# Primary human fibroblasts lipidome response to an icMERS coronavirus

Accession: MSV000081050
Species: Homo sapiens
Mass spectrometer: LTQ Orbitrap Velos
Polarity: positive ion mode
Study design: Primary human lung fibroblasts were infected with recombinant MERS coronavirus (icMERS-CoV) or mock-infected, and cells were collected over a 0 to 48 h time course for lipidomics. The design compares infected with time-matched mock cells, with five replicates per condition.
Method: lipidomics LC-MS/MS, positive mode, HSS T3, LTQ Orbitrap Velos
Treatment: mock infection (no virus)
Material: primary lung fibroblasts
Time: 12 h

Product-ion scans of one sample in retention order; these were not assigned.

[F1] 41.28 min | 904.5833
[287.000, 100] [645.621, 24] [887.654, 19] [846.421, 17] [819.361, 17] [623.526, 16] [288.064, 14] [742.509, 12] [817.656, 11] [565.380, 11] [873.504, 10] [599.846, 10] [469.757, 9] [599.220, 9] [505.045, 8] [664.710, 8] [878.706, 8] [876.639, 8] [625.777, 8] [551.362, 7] [732.827, 6] [472.342, 6] [579.709, 6] [647.888, 6] [352.064, 5] [347.275, 5] [622.407, 5] [377.374, 5] [862.129, 5] [841.762, 5] [519.363, 5] [445.367, 5] [566.130, 5] [334.366, 5] [569.464, 5] [305.014, 5]

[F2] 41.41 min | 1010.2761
[636.229, 100] [654.296, 64] [340.034, 25] [993.129, 16] [925.593, 11] [947.459, 8] [811.502, 6] [542.437, 6] [702.006, 6] [951.538, 5] [625.432, 5] [921.427, 5] [930.589, 4] [368.086, 4] [991.433, 4] [726.605, 4]

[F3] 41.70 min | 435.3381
[417.379, 100] [140.972, 79] [290.148, 78] [291.205, 76] [277.063, 67] [276.150, 61] [126.981, 57] [377.455, 49] [142.052, 46] [85.102, 46] [289.008, 35] [128.085, 35] [275.285, 32] [295.188, 25] [375.325, 23] [86.010, 20] [99.074, 19] [309.283, 19] [322.924, 17] [151.104, 16] [143.087, 15] [399.423, 13] [100.103, 12] [293.216, 10] [418.337, 9] [150.073, 9] [393.349, 9] [281.115, 9] [379.128, 8] [148.942, 8] [294.196, 8] [407.495, 8] [211.000, 8] [192.962, 8] [337.374, 7] [376.329, 7]

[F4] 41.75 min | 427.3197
[269.192, 100] [307.370, 46] [409.475, 44] [287.183, 39] [410.425, 27] [185.205, 18] [217.139, 17] [111.045, 13] [128.978, 12] [418.794, 12] [367.358, 10] [181.137, 9] [315.389, 9] [381.379, 9] [371.317, 8] [324.354, 8] [369.338, 8] [353.398, 7] [203.183, 7] [297.139, 7] [309.316, 6] [270.073, 6] [343.272, 6]

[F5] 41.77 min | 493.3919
[349.340, 100] [475.516, 84] [448.440, 21] [457.693, 16] [433.524, 16] [476.473, 16] [484.411, 13] [447.498, 13] [327.297, 12] [437.366, 9] [435.516, 9] [223.093, 7] [265.265, 7] [434.477, 6] [432.796, 6] [169.209, 5] [261.162, 5] [431.449, 4] [367.436, 4] [350.162, 4] [251.280, 4]

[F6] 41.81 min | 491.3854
[473.542, 100] [474.316, 29] [431.421, 21] [483.481, 16] [482.194, 13] [433.411, 12] [463.528, 10] [239.191, 8] [455.658, 8] [447.398, 7] [435.498, 7] [330.331, 7] [449.378, 6] [328.386, 6] [406.366, 5] [341.170, 5] [404.228, 5] [225.115, 5] [456.394, 4] [271.311, 4]

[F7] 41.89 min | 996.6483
[978.665, 100] [492.578, 66] [856.559, 53] [672.579, 49] [938.625, 27] [640.250, 25] [751.754, 21] [834.930, 20] [878.623, 20] [928.679, 19] [543.321, 18] [636.185, 14] [329.283, 10] [654.811, 10] [876.875, 10] [952.663, 9] [936.504, 9] [843.587, 9] [911.633, 8] [816.731, 7] [798.511, 6] [754.774, 6] [939.387, 6] [685.542, 6] [658.266, 5] [714.475, 4] [231.042, 4]

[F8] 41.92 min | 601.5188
[584.505, 100] [583.658, 74] [319.347, 61] [265.314, 61] [527.640, 47] [263.267, 39] [339.380, 29] [555.500, 27] [481.729, 24] [541.529, 23] [135.040, 21] [509.070, 18] [543.602, 18] [313.295, 18] [593.629, 18] [592.596, 14] [315.373, 14] [348.788, 14] [159.163, 13] [345.336, 11] [473.441, 11] [340.347, 11] [175.126, 11] [558.507, 10] [187.053, 10] [131.036, 10] [347.147, 10] [163.098, 10] [409.281, 10] [317.264, 10] [369.299, 9] [293.363, 9] [143.008, 9] [446.721, 8] [289.198, 8] [509.691, 8]

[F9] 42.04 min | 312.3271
[295.228, 100] [294.286, 84] [253.229, 39] [266.314, 21] [277.334, 20] [252.186, 14] [270.145, 12] [271.235, 12] [97.033, 11] [238.165, 11] [254.997, 10] [276.258, 10] [254.159, 10] [228.271, 9] [239.255, 9] [163.072, 8] [179.087, 8] [123.167, 7] [222.238, 7] [180.103, 7] [88.886, 6] [195.082, 6] [267.936, 6] [130.964, 5] [95.081, 5] [234.203, 5] [165.202, 5] [153.067, 4]

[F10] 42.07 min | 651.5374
[633.692, 100] [369.377, 94] [159.048, 47] [183.052, 42] [419.339, 38] [175.136, 31] [635.655, 31] [532.939, 30] [559.627, 27] [265.186, 26] [634.738, 25] [213.232, 25] [211.178, 24] [565.623, 24] [569.606, 22] [437.771, 21] [615.671, 21] [395.444, 20] [170.011, 19] [631.900, 19] [223.134, 18] [341.254, 18] [579.724, 18] [591.590, 18] [143.075, 18] [546.159, 18] [537.630, 17] [581.600, 17] [201.179, 17] [593.525, 17] [161.010, 17] [576.537, 16] [157.096, 16] [526.284, 16] [185.113, 15] [519.764, 14]

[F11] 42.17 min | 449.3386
[431.477, 100] [432.911, 16] [413.475, 13] [391.245, 10] [165.035, 6] [193.151, 6] [291.075, 5] [389.194, 5] [430.866, 4]

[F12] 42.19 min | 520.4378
[503.448, 100] [502.533, 35] [511.876, 7] [485.453, 7] [440.490, 4] [435.180, 4] [492.497, 4] [236.234, 4] [463.314, 4]

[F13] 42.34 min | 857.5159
[282.965, 100] [597.597, 58] [575.560, 40] [839.692, 5] [770.631, 5] [772.893, 5]

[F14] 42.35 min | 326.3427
[326.342, 100] [266.989, 3] [224.980, 2] [266.005, 1] [128.955, 1]

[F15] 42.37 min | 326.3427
[250.949, 100] [308.250, 21] [309.260, 18] [267.200, 12] [266.151, 11] [132.082, 11] [174.990, 10] [281.288, 6] [290.325, 6] [252.193, 6] [183.201, 6] [205.072, 5] [239.929, 5] [291.284, 4]

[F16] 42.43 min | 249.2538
[132.077, 100] [118.074, 26] [231.280, 11]

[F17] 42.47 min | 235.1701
[118.036, 100] [217.143, 63] [217.996, 22] [193.039, 16] [123.127, 16] [177.113, 14] [153.073, 11] [189.143, 10] [132.112, 8] [109.106, 7] [180.189, 7] [128.947, 6]

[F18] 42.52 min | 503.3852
[485.446, 100] [486.477, 57] [350.421, 37] [443.384, 16] [447.516, 15] [495.201, 14] [281.222, 14] [459.078, 11] [457.480, 11] [476.812, 10] [487.510, 9] [377.289, 9] [472.799, 9] [488.592, 9] [446.660, 8] [217.194, 8] [433.400, 7] [445.421, 7] [193.026, 7] [388.436, 7] [299.066, 6] [267.241, 6] [297.305, 6] [277.277, 6] [371.393, 5] [221.093, 5] [421.264, 5] [444.322, 5] [373.304, 4] [397.174, 4] [123.016, 4] [413.374, 4]

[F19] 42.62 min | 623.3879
[455.199, 100] [511.262, 96] [399.137, 24] [567.324, 10]

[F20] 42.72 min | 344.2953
[327.265, 100] [326.299, 48] [241.255, 43] [202.164, 29] [217.076, 28] [330.359, 25] [271.775, 25] [237.192, 23] [242.182, 21] [281.250, 19] [286.977, 15] [231.285, 15] [110.125, 14] [186.935, 11] [283.319, 11] [245.211, 10] [87.947, 9] [168.089, 8] [235.253, 7]

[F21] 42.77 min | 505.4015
[487.411, 100] [496.998, 46] [445.498, 16] [488.428, 15] [459.437, 12] [431.446, 11] [461.674, 9] [235.218, 9] [449.423, 8] [339.311, 6] [464.386, 6] [130.123, 6] [251.149, 6] [389.168, 6] [420.728, 6] [399.262, 5] [467.540, 5] [474.304, 5] [337.237, 4] [477.477, 4] [419.817, 4] [372.334, 4]

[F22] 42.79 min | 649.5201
[339.400, 100] [631.630, 57] [367.385, 53] [265.297, 45] [632.751, 45] [593.520, 36] [455.365, 36] [157.087, 33] [471.381, 25] [181.076, 22] [393.433, 20] [565.027, 20] [201.132, 20] [591.618, 19] [589.634, 19] [311.255, 19] [211.125, 18] [390.954, 17] [159.056, 15] [283.205, 15] [472.466, 15] [145.167, 14] [321.338, 14] [347.421, 13] [182.126, 13] [527.460, 13] [577.591, 13] [233.102, 12] [605.671, 12] [385.277, 12] [143.133, 11] [323.190, 11] [293.196, 11] [297.360, 10] [440.201, 10] [239.299, 10]

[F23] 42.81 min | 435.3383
[417.501, 100] [277.237, 54] [291.209, 49] [276.263, 47] [290.205, 42] [141.139, 37] [142.093, 29] [127.172, 29] [275.110, 20] [99.043, 17] [309.344, 15] [128.098, 15] [418.452, 14] [288.986, 12] [369.392, 12] [294.337, 12] [151.167, 11] [149.065, 10] [193.186, 10] [137.137, 10] [308.161, 10] [86.118, 8] [150.077, 8] [323.080, 8] [399.489, 7] [409.301, 7] [376.418, 7] [165.195, 6] [189.208, 6] [353.246, 6] [262.707, 6] [393.478, 6] [163.167, 5] [123.118, 5] [427.182, 5] [321.031, 5]

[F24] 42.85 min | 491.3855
[473.503, 100] [446.471, 29] [431.401, 25] [474.481, 17] [417.494, 17] [455.470, 8] [433.489, 8] [403.482, 7] [415.423, 7] [435.316, 6] [347.319, 6] [392.165, 5] [481.951, 4] [197.108, 4] [271.179, 4] [449.387, 4] [177.190, 4] [413.413, 4] [295.232, 4] [245.190, 4] [319.344, 4]

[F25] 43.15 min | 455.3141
[437.460, 100] [438.348, 99] [315.164, 45] [446.796, 39] [329.340, 33] [395.423, 30] [399.313, 19] [397.332, 17] [358.876, 12] [409.379, 12] [175.071, 11] [334.140, 11] [413.482, 10] [370.118, 9] [381.221, 9] [423.407, 8] [227.084, 7] [411.921, 7] [436.494, 6] [217.263, 5] [371.238, 5] [359.869, 5]

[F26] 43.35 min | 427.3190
[269.176, 100] [128.917, 17] [287.343, 16] [371.415, 12] [391.278, 11] [410.303, 8] [367.438, 7] [269.813, 6] [141.089, 6] [268.298, 6] [259.203, 5] [185.105, 5] [297.129, 5] [368.250, 5] [111.040, 5] [251.233, 5] [343.287, 4] [217.236, 4] [303.342, 4]

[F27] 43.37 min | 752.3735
[665.619, 100] [693.566, 38] [392.340, 30] [184.005, 29] [692.610, 21] [737.199, 17] [734.989, 17] [709.299, 15] [569.574, 12] [364.405, 11] [627.751, 11] [389.250, 11] [227.201, 9] [734.150, 9] [694.359, 9] [735.656, 7] [598.759, 7] [279.261, 7] [720.779, 6] [361.356, 6] [648.607, 6] [651.856, 6] [355.378, 6] [671.550, 5] [663.995, 5] [668.350, 5] [580.768, 5] [341.179, 5] [562.103, 5] [261.065, 5] [725.776, 4] [619.860, 4]

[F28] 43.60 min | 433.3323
[289.095, 100] [275.144, 98] [141.044, 60] [127.037, 46] [148.959, 41] [85.049, 31] [293.161, 20] [307.202, 17] [99.055, 14]

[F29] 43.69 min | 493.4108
[448.397, 100] [447.521, 15] [475.474, 15] [437.320, 7]

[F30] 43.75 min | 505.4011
[487.452, 100] [420.402, 17] [497.129, 17] [447.458, 11] [469.477, 9] [488.360, 8] [408.349, 8] [417.310, 7] [429.054, 7] [282.052, 7] [431.408, 7] [167.021, 6] [470.221, 6] [213.101, 6] [461.198, 6] [451.087, 6] [377.370, 5] [425.319, 5] [322.345, 5] [361.346, 5] [353.015, 4] [223.103, 4] [449.703, 4]

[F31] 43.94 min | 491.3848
[473.483, 100] [446.328, 30] [431.395, 20] [445.247, 19] [482.523, 18] [474.384, 9] [433.533, 8] [447.701, 8] [417.399, 8] [461.528, 6] [455.405, 5] [170.974, 5] [371.326, 4] [440.374, 4] [463.470, 4] [456.134, 4]

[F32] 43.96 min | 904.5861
[286.951, 100] [819.735, 36] [887.741, 19] [860.572, 18] [845.792, 16] [626.835, 14] [817.835, 14] [648.759, 13] [801.801, 10] [625.671, 10] [623.727, 9] [592.191, 9] [886.535, 8] [498.594, 8] [463.416, 8] [457.453, 7] [687.671, 6] [665.494, 6] [831.520, 6] [583.448, 6] [707.771, 6] [627.704, 6] [879.765, 6] [647.613, 6] [519.408, 5] [456.547, 5] [641.890, 5] [504.268, 5] [802.511, 5] [472.485, 5] [305.051, 5] [847.570, 4] [470.485, 4] [896.085, 4] [754.871, 4]

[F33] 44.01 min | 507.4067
[489.451, 100] [447.447, 19] [448.378, 15] [471.508, 15] [132.094, 11] [490.539, 10] [253.092, 10] [477.225, 10] [499.050, 8] [462.462, 6] [451.262, 5] [267.152, 5] [177.128, 5] [385.374, 5] [419.293, 5] [219.144, 5] [303.135, 5] [341.396, 4] [445.381, 4]

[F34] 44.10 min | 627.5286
[340.328, 100] [341.338, 65] [339.321, 52] [269.207, 7] [270.298, 6] [345.408, 5] [609.690, 4]

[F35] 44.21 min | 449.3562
[141.076, 100] [309.197, 88] [308.233, 77] [142.088, 74] [290.163, 65] [291.164, 60] [431.474, 46] [85.092, 46] [99.044, 31] [289.179, 29] [307.177, 18] [100.131, 16] [151.100, 8] [168.045, 7] [83.072, 7] [167.050, 6] [149.980, 5] [391.458, 4] [149.076, 4] [123.055, 4] [383.463, 4]

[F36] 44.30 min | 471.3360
[453.399, 100] [330.229, 33] [329.256, 32] [270.333, 30] [454.367, 29] [331.289, 28] [415.305, 25] [441.265, 17] [387.179, 12] [439.478, 10] [413.272, 9] [306.734, 8] [462.471, 8] [426.799, 6] [436.345, 6] [163.099, 5] [401.419, 5] [425.661, 5] [232.127, 5] [261.167, 4] [350.236, 4]

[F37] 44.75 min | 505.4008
[487.497, 100] [445.396, 19] [489.110, 17] [463.269, 13] [496.908, 9] [351.436, 9] [469.513, 7] [428.395, 7] [361.390, 7] [449.471, 7] [375.753, 6] [293.278, 5] [475.488, 5] [121.034, 5] [123.047, 5] [221.151, 4] [309.272, 4]

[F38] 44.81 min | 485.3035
[467.494, 100] [468.488, 43] [466.659, 29] [427.413, 23] [450.478, 18] [422.253, 14] [440.398, 14] [331.378, 10] [284.241, 10] [439.457, 10] [429.360, 9] [448.472, 8] [398.417, 8] [477.350, 8] [397.238, 7] [198.170, 7] [359.360, 6] [458.484, 5] [337.154, 5] [293.263, 5] [428.204, 5] [283.206, 4] [353.264, 4] [161.176, 4]

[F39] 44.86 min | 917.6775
[470.401, 100] [469.373, 61] [471.394, 56] [286.923, 11]

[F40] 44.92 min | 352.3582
[268.307, 100] [282.355, 99] [198.228, 69] [226.251, 59] [142.096, 46] [254.291, 40] [170.159, 37] [128.054, 36] [335.334, 32] [156.149, 31] [109.077, 22] [297.250, 22] [191.111, 21] [114.083, 20] [211.143, 16] [293.332, 15] [221.237, 12] [264.110, 10] [135.091, 9] [139.141, 9] [310.337, 9] [218.196, 8] [266.238, 8] [111.042, 8] [141.082, 8] [279.173, 7] [289.324, 7] [145.871, 7] [299.309, 7] [123.093, 6] [314.173, 5] [274.244, 5] [124.155, 4] [121.089, 4] [270.231, 4] [150.028, 4]
